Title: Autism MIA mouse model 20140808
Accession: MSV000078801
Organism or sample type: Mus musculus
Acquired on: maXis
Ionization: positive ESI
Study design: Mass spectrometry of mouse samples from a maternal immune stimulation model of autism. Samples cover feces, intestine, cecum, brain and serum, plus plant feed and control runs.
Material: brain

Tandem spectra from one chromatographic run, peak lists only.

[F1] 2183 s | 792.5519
m/e, norm. int.
146.9811, 25.5
148.9828, 22.7
152.0468, 24.5
164.9975, 22.3
167.9736, 25.0
177.1093, 23.2
184.0732, 100.0
185.0815, 35.0
186.0811, 27.3
189.1275, 28.2
220.1648, 33.2
302.2155, 25.5
307.2048, 23.2
416.7572, 24.1
424.4237, 23.2
456.4424, 22.3
461.2725, 22.3
572.4785, 23.6
605.5641, 25.0
650.6242, 23.6
727.4473, 25.5
755.5367, 22.3
758.5735, 36.4
776.5704, 37.3
788.6241, 26.4
790.5486, 47.7
790.5978, 23.6
792.5442, 47.3

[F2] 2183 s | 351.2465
m/e, norm. int.
123.0749, 45.3
184.0672, 21.2
184.1131, 25.5
215.1864, 32.8
240.9070, 21.2
263.2631, 33.6
264.7687, 11.7
267.1457, 27.7
313.2975, 29.9
314.2978, 8.0
331.3090, 26.3
349.1956, 27.0
349.2216, 10.9
349.2644, 29.9
351.2497, 100.0

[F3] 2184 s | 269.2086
m/e, norm. int.
138.1583, 4.0
198.7662, 28.5
205.0755, 15.9
205.8365, 23.8
212.1171, 18.5
212.1460, 26.5
225.0270, 29.2
234.2227, 14.6
237.1410, 21.9
255.1541, 35.1
255.2399, 23.2
256.8690, 19.9
267.1813, 15.2
267.2886, 29.8
269.2123, 100.0

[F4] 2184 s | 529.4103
m/e, norm. int.
191.1316, 15.4
195.0829, 12.4
253.1349, 15.0
308.0786, 14.1
319.1600, 16.2
339.2752, 14.1
341.0099, 7.3
360.2090, 15.4
369.3309, 15.4
383.4106, 15.4
390.8833, 16.7
391.3080, 11.1
391.3356, 12.0
401.2567, 19.7
401.3867, 7.7
409.2569, 19.7
418.1953, 15.4
421.2710, 15.0
443.2672, 6.0
461.1869, 12.4
507.3515, 9.8
523.2077, 8.5
526.3508, 15.4
526.8390, 20.5
529.4030, 100.0

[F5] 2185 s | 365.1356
m/e, norm. int.
126.0017, 18.3
158.9652, 22.8
184.0699, 22.8
185.1316, 19.3
197.0431, 16.3
262.2477, 6.4
264.2605, 17.3
265.2186, 11.4
265.2769, 29.2
271.9150, 7.4
284.2895, 27.7
289.1717, 13.9
294.8120, 17.3
300.2621, 9.9
331.1786, 17.8
362.2498, 12.4
365.1365, 100.0

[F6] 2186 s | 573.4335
m/e, norm. int.
97.1134, 26.2
161.1203, 37.2
163.1458, 26.8
175.1512, 19.7
184.0659, 18.6
260.0434, 25.7
262.8825, 19.1
263.1147, 15.8
269.2036, 18.0
293.1857, 18.6
303.1045, 21.9
309.3189, 16.4
329.2202, 38.3
343.1724, 37.2
387.2888, 24.6
388.2970, 19.1
389.3048, 26.8
390.3175, 27.9
407.1117, 17.5
409.2610, 18.6
429.8275, 16.9
459.8599, 20.8
507.3157, 19.1
570.3498, 15.8
571.2467, 28.4
571.3655, 16.9
571.8124, 18.0
573.4305, 100.0

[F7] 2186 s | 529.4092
m/e, norm. int.
131.0875, 21.9
184.0780, 23.5
194.9941, 16.6
225.1285, 38.0
241.2342, 21.9
342.3073, 15.5
355.2934, 16.0
391.3180, 33.7
392.3196, 15.0
419.2451, 14.4
422.4268, 21.4
450.3031, 16.6
473.0524, 15.0
481.3315, 20.8
514.4934, 20.3
523.0577, 14.4
525.6121, 8.6
526.1046, 9.1
526.3463, 26.2
526.5197, 13.9
527.3184, 16.6
527.3778, 24.6
527.4554, 13.9
529.4021, 100.0

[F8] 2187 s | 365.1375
m/e, norm. int.
51.0701, 17.9
101.9335, 19.8
111.0588, 19.3
136.0420, 15.5
151.1435, 15.5
152.0493, 26.1
158.9596, 16.9
184.0700, 22.2
191.0411, 20.3
207.2112, 21.3
226.9523, 21.7
227.9809, 21.3
239.2280, 7.7
245.2162, 16.4
264.2676, 12.1
267.3148, 11.6
285.2965, 21.7
347.0032, 12.1
354.0505, 21.3
359.7679, 5.3
362.2350, 17.9
363.1855, 36.7
365.1337, 100.0

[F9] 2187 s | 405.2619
m/e, norm. int.
107.0821, 29.4
125.0060, 34.6
158.9771, 28.7
184.0735, 100.0
184.9884, 30.2
186.0121, 28.7
202.9909, 30.2
218.0868, 24.3
223.0361, 27.2
243.1220, 32.3
245.8487, 41.2
262.2576, 36.0
264.1707, 38.2
264.2700, 30.2
270.9815, 24.3
294.1844, 25.0
300.2279, 41.2
312.2110, 39.0
326.1645, 44.1
335.1604, 26.5
369.2625, 24.3
375.1857, 36.8
385.2900, 37.5
385.7571, 38.2
395.2755, 31.6
399.3451, 37.5
402.2799, 29.4
405.2643, 65.4

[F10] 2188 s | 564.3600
m/e, norm. int.
111.0295, 40.9
133.0873, 43.6
152.0346, 36.4
173.0315, 50.0
175.1566, 37.3
180.9486, 31.8
184.0724, 100.0
186.9843, 39.1
194.1234, 54.5
215.0961, 43.6
226.9463, 52.7
236.1349, 35.4
262.2480, 32.7
265.2512, 41.8
295.1572, 34.5
297.2139, 31.8
298.1676, 35.4
306.9805, 37.3
318.8584, 48.2
321.2133, 39.1
337.2130, 40.9
339.1804, 33.6
343.1948, 34.5
344.8434, 36.4
496.2786, 47.3
527.3143, 41.8
544.2747, 33.6
564.3565, 96.4

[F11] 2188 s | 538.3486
m/e, norm. int.
129.1076, 36.1
135.0049, 22.2
143.0102, 22.2
177.1570, 22.2
178.2252, 36.8
183.8057, 18.8
184.0726, 100.0
184.9938, 21.5
187.0821, 22.9
208.0190, 31.9
258.8808, 16.0
264.2645, 73.6
265.2608, 23.6
291.8934, 15.3
296.1931, 20.8
303.1773, 27.1
341.1202, 22.9
343.8359, 19.4
360.8435, 28.5
441.2895, 20.1
442.5393, 28.5
493.3105, 27.1
508.7724, 20.8
520.5033, 30.6
521.5226, 26.4
522.3488, 14.6
536.3945, 31.9
538.3467, 88.9

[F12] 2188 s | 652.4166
m/e, norm. int.
182.1193, 23.4
184.0715, 100.0
194.1205, 26.4
200.1423, 24.3
203.0021, 23.8
215.1485, 23.4
222.1520, 24.3
266.1651, 23.8
271.0207, 26.4
278.8378, 23.0
282.1914, 30.2
290.9328, 23.4
342.0096, 24.3
345.7263, 33.2
350.2294, 22.1
351.2274, 25.5
357.8731, 24.3
359.2475, 26.8
382.7415, 24.3
385.9224, 22.1
427.2345, 23.4
474.2990, 25.1
548.3365, 36.6
573.6876, 23.4
649.4025, 28.1
649.4480, 25.1
650.4184, 42.1
652.4116, 30.2
